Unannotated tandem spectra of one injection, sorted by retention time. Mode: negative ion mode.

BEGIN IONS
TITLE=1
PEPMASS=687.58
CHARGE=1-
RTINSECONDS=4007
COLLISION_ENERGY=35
641.53 100
642.51 16
639.72 2
620.09 1
END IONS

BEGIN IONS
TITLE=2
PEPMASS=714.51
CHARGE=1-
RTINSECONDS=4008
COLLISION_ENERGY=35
279.19 100
255.24 33
452.18 17
280.27 13
459.28 4
256.23 4
453.22 2
476.30 2
458.18 1
461.30 1
460.27 1
434.07 1
END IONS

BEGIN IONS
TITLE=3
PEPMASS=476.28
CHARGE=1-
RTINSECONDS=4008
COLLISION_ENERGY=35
279.16 100
280.27 17
213.99 2
END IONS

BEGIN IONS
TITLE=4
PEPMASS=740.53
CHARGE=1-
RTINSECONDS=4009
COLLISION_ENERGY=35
281.20 100
279.19 86
282.20 19
476.30 13
478.26 11
280.24 8
277.13 6
678.34 6
477.20 4
504.29 4
670.81 4
671.85 4
722.76 4
697.49 3
283.30 3
721.24 3
679.25 3
694.16 3
END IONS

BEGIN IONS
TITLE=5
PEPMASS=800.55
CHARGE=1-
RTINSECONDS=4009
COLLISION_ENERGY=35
740.30 100
741.46 12
730.33 4
753.28 3
752.45 3
714.27 2
754.22 2
738.32 2
731.43 2
732.63 1
END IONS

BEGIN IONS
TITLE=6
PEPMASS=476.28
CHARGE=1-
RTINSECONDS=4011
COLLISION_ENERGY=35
279.18 100
280.22 19
214.12 2
END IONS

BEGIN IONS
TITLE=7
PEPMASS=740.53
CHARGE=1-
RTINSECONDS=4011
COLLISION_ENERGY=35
281.24 100
279.20 83
280.48 25
282.19 21
476.25 15
478.24 12
277.23 9
697.54 6
670.83 5
678.32 4
671.95 4
505.38 3
479.36 3
504.10 3
477.14 3
693.12 3
255.34 2
692.36 2
END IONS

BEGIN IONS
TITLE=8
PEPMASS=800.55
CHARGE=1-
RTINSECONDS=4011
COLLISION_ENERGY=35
740.22 100
741.37 20
730.45 3
753.55 3
731.47 2
752.41 2
714.36 1
754.69 1
664.44 1
END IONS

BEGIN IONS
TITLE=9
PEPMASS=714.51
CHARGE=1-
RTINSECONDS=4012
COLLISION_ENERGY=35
279.20 100
255.29 26
280.22 20
452.21 16
459.31 3
453.17 3
256.31 3
434.27 2
667.26 1
458.49 1
476.16 1
END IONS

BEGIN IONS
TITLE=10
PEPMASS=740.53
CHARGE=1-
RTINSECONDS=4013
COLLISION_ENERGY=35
281.18 100
279.19 74
280.38 18
282.21 17
478.24 15
476.26 13
277.26 7
697.58 6
692.43 5
671.82 5
504.23 4
670.88 4
479.34 3
678.21 3
255.16 3
694.42 2
722.35 2
630.95 2
END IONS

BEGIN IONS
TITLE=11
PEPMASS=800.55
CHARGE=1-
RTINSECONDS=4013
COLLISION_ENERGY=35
740.28 100
741.38 11
730.42 4
714.14 3
753.24 2
731.43 2
738.27 2
754.23 1
END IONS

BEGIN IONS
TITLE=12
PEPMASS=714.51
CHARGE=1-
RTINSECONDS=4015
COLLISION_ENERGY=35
279.17 100
255.33 30
452.21 16
280.24 12
256.30 7
459.28 3
453.22 3
668.01 3
476.15 2
666.74 2
458.11 1
694.24 1
460.22 1
END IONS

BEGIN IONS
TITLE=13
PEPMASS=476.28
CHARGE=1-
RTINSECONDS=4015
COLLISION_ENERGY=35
279.17 100
280.15 20
214.06 2
END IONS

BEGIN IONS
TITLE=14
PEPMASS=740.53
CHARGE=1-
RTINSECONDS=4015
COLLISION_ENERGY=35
281.18 100
279.18 89
476.24 21
280.42 21
282.25 17
478.27 14
277.28 11
693.90 7
697.68 5
477.55 5
504.30 5
671.56 4
670.55 3
479.39 3
678.16 3
695.33 2
255.24 2
630.98 2
END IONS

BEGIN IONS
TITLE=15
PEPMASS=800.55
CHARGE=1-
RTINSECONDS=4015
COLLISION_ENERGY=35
740.29 100
741.31 18
730.37 4
752.75 4
714.48 2
738.37 2
753.94 2
731.61 2
715.45 1
754.97 1
664.44 1
277.26 1
END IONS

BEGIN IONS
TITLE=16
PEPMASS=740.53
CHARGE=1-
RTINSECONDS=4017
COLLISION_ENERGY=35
281.22 100
279.20 72
280.39 16
282.26 13
476.21 12
478.21 10
697.54 7
277.11 5
477.39 4
504.18 4
479.31 3
678.25 3
480.39 3
694.49 3
670.65 2
671.48 2
255.25 2
693.67 2
END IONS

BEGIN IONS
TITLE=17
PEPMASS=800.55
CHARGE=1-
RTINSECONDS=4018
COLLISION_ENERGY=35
740.27 100
741.41 15
730.34 5
752.36 3
731.33 2
738.23 2
753.17 1
754.05 1
664.73 1
781.37 1
715.29 1
714.40 1
END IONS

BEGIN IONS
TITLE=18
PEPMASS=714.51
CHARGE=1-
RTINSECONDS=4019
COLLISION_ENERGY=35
279.13 100
255.16 29
452.14 18
280.20 16
256.14 6
459.20 5
453.02 2
434.26 2
476.19 1
460.26 1
END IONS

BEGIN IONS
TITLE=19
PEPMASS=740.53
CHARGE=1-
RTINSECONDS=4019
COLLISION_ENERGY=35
281.14 100
279.13 93
282.17 16
476.28 14
478.30 13
697.49 11
277.20 8
280.21 7
671.96 5
504.34 4
694.54 3
679.26 3
695.59 3
670.82 3
602.49 3
693.51 3
255.18 3
477.04 2
END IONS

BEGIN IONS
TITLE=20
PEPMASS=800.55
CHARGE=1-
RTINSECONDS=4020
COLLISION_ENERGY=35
740.28 100
741.38 14
730.40 4
738.26 2
753.31 2
752.41 2
714.25 2
731.38 1
732.50 1
715.40 1
END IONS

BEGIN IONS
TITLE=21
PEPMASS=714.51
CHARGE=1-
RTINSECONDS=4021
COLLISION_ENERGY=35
279.17 100
255.16 30
280.27 14
452.22 13
459.16 4
453.22 3
256.22 3
460.24 2
476.14 1
END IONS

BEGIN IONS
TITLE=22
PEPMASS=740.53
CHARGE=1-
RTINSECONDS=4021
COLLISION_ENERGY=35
281.27 100
279.20 85
280.51 20
476.22 15
282.35 14
478.23 12
697.48 11
277.23 9
678.33 5
504.25 5
477.35 3
692.75 3
694.55 3
255.30 2
479.26 2
602.35 2
693.73 2
671.92 2
END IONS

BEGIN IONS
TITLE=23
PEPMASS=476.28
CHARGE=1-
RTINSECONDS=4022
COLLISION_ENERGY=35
279.17 100
280.16 18
431.01 3
428.92 2
214.06 2
461.11 2
429.99 2
406.81 1
END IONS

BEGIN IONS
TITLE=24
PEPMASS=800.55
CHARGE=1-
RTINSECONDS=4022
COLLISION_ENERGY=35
740.24 100
741.27 13
730.33 3
714.35 2
731.49 2
738.43 2
752.42 2
732.50 2
753.27 1
715.31 1
END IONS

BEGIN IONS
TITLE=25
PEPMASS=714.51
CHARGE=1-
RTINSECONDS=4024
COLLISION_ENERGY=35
279.20 100
255.24 31
280.20 18
452.23 15
256.30 6
459.15 2
476.20 2
460.20 2
453.34 2
434.28 1
458.07 1
END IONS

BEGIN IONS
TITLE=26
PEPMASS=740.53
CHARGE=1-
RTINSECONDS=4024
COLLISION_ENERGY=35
281.13 100
279.12 69
282.21 16
280.19 13
476.24 12
277.14 9
478.14 8
697.49 8
672.70 4
671.59 3
504.25 3
670.70 3
480.26 3
283.22 2
678.43 2
692.40 2
679.44 2
693.20 2
END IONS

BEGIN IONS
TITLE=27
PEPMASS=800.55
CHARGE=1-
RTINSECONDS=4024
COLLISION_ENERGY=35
740.28 100
741.40 23
730.48 4
738.42 3
714.53 3
752.43 2
753.52 2
731.49 1
754.84 1
END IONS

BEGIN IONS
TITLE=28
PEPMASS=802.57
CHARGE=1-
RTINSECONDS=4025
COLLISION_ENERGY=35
740.38 100
742.34 90
741.37 45
743.36 4
756.39 4
666.63 1
664.64 1
755.30 1
END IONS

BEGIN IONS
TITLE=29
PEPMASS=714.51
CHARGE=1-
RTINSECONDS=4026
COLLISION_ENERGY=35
279.17 100
255.16 33
452.15 16
280.18 15
256.19 4
453.23 3
459.30 3
458.28 2
460.27 1
434.32 1
476.28 1
656.82 1
697.85 1
654.25 1
END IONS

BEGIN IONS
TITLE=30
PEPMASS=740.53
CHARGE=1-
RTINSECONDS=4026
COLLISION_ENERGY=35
281.18 100
279.16 86
282.22 18
280.21 15
476.17 13
277.17 9
478.19 7
697.54 5
477.25 4
479.49 4
671.69 3
693.90 3
721.28 3
504.13 3
458.21 3
722.43 2
677.94 2
679.31 2
END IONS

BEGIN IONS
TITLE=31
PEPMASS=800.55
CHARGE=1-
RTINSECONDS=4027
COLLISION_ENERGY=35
740.27 100
741.34 14
730.46 4
752.40 2
738.40 2
714.24 1
731.52 1
662.69 1
754.86 1
664.68 1
END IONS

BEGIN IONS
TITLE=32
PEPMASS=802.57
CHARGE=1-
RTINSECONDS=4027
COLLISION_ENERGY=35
740.37 100
742.37 98
741.41 50
743.46 9
756.34 5
757.17 1
755.74 1
END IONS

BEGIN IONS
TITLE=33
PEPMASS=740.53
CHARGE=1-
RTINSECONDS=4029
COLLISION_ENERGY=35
281.15 100
279.18 77
282.29 14
478.09 13
476.17 12
280.13 11
277.24 10
697.52 6
670.94 5
504.14 5
692.96 3
479.24 3
694.35 3
283.30 2
255.27 2
678.29 2
722.24 2
672.53 2
END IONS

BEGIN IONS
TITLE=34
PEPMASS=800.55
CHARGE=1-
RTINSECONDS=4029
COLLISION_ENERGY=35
740.26 100
741.36 10
730.39 4
753.43 2
714.35 2
731.37 2
752.45 2
738.26 1
781.14 1
END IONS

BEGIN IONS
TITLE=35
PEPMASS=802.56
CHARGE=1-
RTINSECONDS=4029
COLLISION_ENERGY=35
740.30 100
742.33 96
741.41 44
743.35 10
756.04 4
754.39 2
756.98 1
279.34 1
664.57 1
END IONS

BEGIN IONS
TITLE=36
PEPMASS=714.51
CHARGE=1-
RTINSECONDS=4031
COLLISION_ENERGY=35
279.19 100
255.19 27
452.31 15
280.22 13
256.24 5
459.20 4
453.23 3
460.35 2
476.21 2
434.23 1
668.46 1
458.07 1
END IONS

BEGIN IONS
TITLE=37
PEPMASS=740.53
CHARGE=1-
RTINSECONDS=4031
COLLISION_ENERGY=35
281.21 100
279.14 88
280.39 16
478.33 16
282.35 14
476.12 13
277.23 12
697.55 6
477.11 4
504.37 4
480.35 3
679.30 3
479.50 3
671.49 3
255.30 2
678.15 2
670.72 2
672.26 2
END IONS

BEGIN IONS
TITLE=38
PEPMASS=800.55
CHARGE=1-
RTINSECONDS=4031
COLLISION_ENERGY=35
740.30 100
741.37 14
730.40 3
752.41 3
714.34 3
753.41 2
738.46 2
731.44 2
781.10 1
END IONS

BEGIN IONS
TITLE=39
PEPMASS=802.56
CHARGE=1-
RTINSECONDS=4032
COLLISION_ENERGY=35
740.35 100
742.33 91
741.39 48
743.31 8
756.34 5
755.61 2
END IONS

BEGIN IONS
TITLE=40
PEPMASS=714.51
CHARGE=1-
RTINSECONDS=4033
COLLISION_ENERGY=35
279.24 100
255.28 27
452.36 15
280.21 13
256.30 4
476.30 2
459.13 2
645.59 1
453.36 1
434.22 1
644.20 1
668.30 1
END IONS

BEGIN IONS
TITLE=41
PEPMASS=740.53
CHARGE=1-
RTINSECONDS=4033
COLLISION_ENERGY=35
281.18 100
279.16 81
280.39 19
282.28 15
476.13 12
478.34 11
277.11 9
697.35 7
670.72 5
504.16 4
480.28 3
678.49 3
477.52 3
458.25 3
479.19 3
671.56 3
692.79 3
255.42 2
END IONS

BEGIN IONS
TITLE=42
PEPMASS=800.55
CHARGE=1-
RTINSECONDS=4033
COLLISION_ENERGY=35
740.29 100
741.37 11
730.45 3
738.29 3
752.46 2
714.29 2
731.51 1
715.41 1
753.28 1
732.52 1
END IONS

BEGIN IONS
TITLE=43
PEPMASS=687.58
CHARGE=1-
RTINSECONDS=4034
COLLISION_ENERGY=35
641.51 100
642.52 11
639.82 2
END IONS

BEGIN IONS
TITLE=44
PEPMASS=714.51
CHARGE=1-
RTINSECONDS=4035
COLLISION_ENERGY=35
279.15 100
255.19 27
452.14 13
280.16 12
453.20 4
459.24 3
256.24 2
476.18 2
460.30 1
697.49 1
667.73 1
668.83 1
END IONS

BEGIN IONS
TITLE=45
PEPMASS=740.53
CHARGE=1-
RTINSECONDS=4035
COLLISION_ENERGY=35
281.19 100
279.23 75
280.35 18
282.24 13
476.28 12
478.17 10
277.21 7
697.35 6
672.35 4
480.33 4
678.47 3
670.89 3
477.13 3
503.96 2
458.34 2
673.58 2
693.20 2
692.25 2
END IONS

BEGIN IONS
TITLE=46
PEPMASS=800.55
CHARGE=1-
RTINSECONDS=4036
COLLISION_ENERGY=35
740.29 100
741.28 27
739.66 5
730.37 4
714.48 2
752.47 2
738.26 2
732.34 2
715.35 1
781.29 1
742.32 1
731.40 1
664.75 1
END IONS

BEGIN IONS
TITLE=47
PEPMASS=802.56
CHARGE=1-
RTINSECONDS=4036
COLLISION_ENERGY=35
740.29 100
742.32 92
741.38 46
756.21 5
743.31 3
664.65 2
732.54 2
666.59 1
END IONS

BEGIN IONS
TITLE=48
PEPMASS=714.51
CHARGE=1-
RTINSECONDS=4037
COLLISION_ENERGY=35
279.19 100
255.20 32
452.18 19
280.23 12
459.19 4
256.25 4
434.04 4
453.18 3
654.62 2
460.35 2
476.20 1
457.90 1
669.36 1
281.12 1
END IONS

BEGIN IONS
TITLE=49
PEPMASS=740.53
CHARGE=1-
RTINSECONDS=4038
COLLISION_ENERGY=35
281.18 100
279.17 74
280.17 14
478.25 12
282.20 11
277.26 11
476.15 10
697.59 8
504.15 4
477.29 4
678.25 3
479.19 3
696.98 3
671.55 2
723.17 2
670.58 2
721.11 2
219.06 2
END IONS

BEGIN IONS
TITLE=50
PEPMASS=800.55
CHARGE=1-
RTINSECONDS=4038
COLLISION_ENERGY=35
740.31 100
741.41 11
730.45 4
752.55 3
738.37 2
731.58 2
732.48 2
714.42 2
754.66 2
753.66 1
664.64 1
END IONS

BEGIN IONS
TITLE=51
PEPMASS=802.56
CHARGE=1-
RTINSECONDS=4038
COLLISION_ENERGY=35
740.33 100
742.32 92
741.38 50
756.33 5
743.32 5
755.41 2
757.63 1
732.74 1
664.61 1
END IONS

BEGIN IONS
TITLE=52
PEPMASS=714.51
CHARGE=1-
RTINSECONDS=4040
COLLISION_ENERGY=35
279.22 100
255.16 33
280.28 20
452.13 19
256.17 4
475.98 3
459.29 3
453.14 3
434.24 2
460.22 2
699.33 1
646.67 1
644.66 1
END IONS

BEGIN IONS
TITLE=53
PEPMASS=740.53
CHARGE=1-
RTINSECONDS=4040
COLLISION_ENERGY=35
281.16 100
279.30 80
282.25 15
280.24 14
476.39 14
478.29 11
277.19 5
697.50 4
479.31 3
278.68 3
504.34 3
678.84 3
477.19 3
458.20 3
460.38 2
671.98 2
672.87 2
602.29 2
END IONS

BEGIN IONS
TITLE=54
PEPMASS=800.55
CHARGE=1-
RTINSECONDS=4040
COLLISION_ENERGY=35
740.24 100
741.32 12
730.42 4
738.42 3
714.35 3
754.84 2
752.35 2
731.47 1
664.53 1
753.45 1
END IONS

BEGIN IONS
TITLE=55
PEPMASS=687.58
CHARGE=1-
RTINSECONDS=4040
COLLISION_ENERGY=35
641.55 100
642.65 12
639.73 1
END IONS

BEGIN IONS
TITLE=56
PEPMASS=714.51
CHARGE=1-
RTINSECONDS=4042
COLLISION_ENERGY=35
279.18 100
255.22 28
280.29 16
452.21 13
256.27 4
459.20 3
453.21 2
458.13 2
476.23 2
668.06 1
END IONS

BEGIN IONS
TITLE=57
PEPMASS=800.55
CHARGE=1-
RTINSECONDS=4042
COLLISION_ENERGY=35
740.31 100
741.36 12
730.35 4
738.47 2
753.34 2
731.42 2
752.44 2
714.04 2
732.59 2
277.25 1
714.92 1
END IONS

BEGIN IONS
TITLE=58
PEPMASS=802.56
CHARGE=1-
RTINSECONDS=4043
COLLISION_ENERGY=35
740.33 100
742.33 98
741.35 48
743.36 7
756.21 6
754.43 1
664.23 1
END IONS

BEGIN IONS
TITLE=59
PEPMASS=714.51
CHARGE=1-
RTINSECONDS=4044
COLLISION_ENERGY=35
279.16 100
255.14 29
280.16 14
452.18 13
459.14 3
256.31 3
453.27 3
476.14 2
460.11 2
667.10 2
458.20 2
END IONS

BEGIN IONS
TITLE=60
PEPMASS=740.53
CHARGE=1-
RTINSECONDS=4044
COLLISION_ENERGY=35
281.18 100
279.15 81
280.44 20
282.16 17
478.21 14
476.25 11
277.21 8
697.50 6
504.22 5
670.82 4
460.11 4
692.64 3
678.37 3
694.37 2
602.66 2
479.20 2
480.24 2
477.32 2
END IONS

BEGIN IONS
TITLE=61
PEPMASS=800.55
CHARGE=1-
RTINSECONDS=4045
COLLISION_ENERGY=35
740.33 100
741.30 11
730.35 3
732.43 2
738.47 2
714.28 2
752.35 2
754.33 1
664.65 1
753.23 1
END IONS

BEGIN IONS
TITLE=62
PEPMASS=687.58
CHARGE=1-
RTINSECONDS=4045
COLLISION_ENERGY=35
641.49 100
642.49 12
639.97 1
END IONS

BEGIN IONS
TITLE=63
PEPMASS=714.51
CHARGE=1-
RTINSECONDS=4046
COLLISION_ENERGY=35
279.19 100
255.23 29
280.18 16
452.23 15
256.26 5
459.22 4
453.25 3
460.22 2
458.31 2
476.28 1
END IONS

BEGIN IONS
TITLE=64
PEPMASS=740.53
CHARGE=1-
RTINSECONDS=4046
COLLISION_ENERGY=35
281.20 100
279.20 80
280.23 17
282.17 15
476.22 14
478.22 11
277.20 10
697.53 5
504.21 5
678.22 4
672.54 4
476.98 3
694.31 3
671.36 3
479.41 2
255.25 2
692.99 2
505.20 1
END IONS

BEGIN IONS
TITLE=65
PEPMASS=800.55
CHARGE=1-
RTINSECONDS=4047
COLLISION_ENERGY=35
740.25 100
741.37 13
730.44 4
714.45 3
731.56 2
752.35 2
753.30 2
738.40 2
715.46 1
END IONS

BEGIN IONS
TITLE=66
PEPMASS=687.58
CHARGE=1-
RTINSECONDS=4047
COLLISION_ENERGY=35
641.50 100
642.48 10
END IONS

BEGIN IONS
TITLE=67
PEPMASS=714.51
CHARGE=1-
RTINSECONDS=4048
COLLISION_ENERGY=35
279.21 100
255.22 30
452.20 16
280.23 12
459.18 4
453.28 4
256.18 3
476.29 2
668.49 2
669.81 2
696.63 2
460.21 1
654.69 1
646.52 1
434.34 1
693.70 1
458.28 1
END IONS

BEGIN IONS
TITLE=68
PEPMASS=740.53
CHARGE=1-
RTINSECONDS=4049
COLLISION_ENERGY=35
281.19 100
279.21 86
476.21 16
280.25 16
282.31 14
478.29 13
697.45 10
670.58 7
277.14 6
504.31 6
477.59 4
693.69 4
673.11 3
706.75 3
671.55 3
479.24 3
694.48 2
678.51 2
END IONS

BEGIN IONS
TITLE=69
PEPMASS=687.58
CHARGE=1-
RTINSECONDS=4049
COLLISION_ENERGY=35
641.52 100
642.61 14
639.70 1
END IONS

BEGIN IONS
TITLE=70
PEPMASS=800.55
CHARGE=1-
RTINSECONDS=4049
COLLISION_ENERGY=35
740.26 100
741.31 17
753.25 3
730.32 3
738.26 2
752.27 2
731.27 2
754.23 2
715.37 1
714.30 1
664.48 1
755.37 1
662.64 1
END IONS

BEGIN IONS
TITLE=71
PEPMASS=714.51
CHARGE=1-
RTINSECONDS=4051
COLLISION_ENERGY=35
279.17 100
255.20 31
452.19 17
280.21 10
256.23 5
459.17 3
453.09 3
476.06 3
458.29 2
668.24 2
434.22 2
460.05 1
END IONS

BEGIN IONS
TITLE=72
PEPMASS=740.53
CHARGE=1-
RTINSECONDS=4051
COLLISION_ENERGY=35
281.24 100
279.18 84
476.27 16
282.21 13
280.27 13
478.24 11
697.56 9
277.29 8
693.34 4
504.54 3
255.36 3
479.22 2
503.80 2
670.52 2
458.13 2
721.77 2
477.45 2
678.31 2
END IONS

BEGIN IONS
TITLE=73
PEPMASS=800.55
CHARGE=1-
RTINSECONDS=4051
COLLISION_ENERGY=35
740.28 100
741.33 12
730.25 3
731.38 3
738.29 2
752.32 2
714.26 1
754.05 1
752.98 1
754.98 1
732.78 1
END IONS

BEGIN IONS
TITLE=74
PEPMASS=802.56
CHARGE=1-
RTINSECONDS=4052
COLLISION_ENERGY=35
740.29 100
742.30 99
741.32 40
743.35 11
756.39 5
755.64 2
757.51 2
664.75 1
732.32 1
END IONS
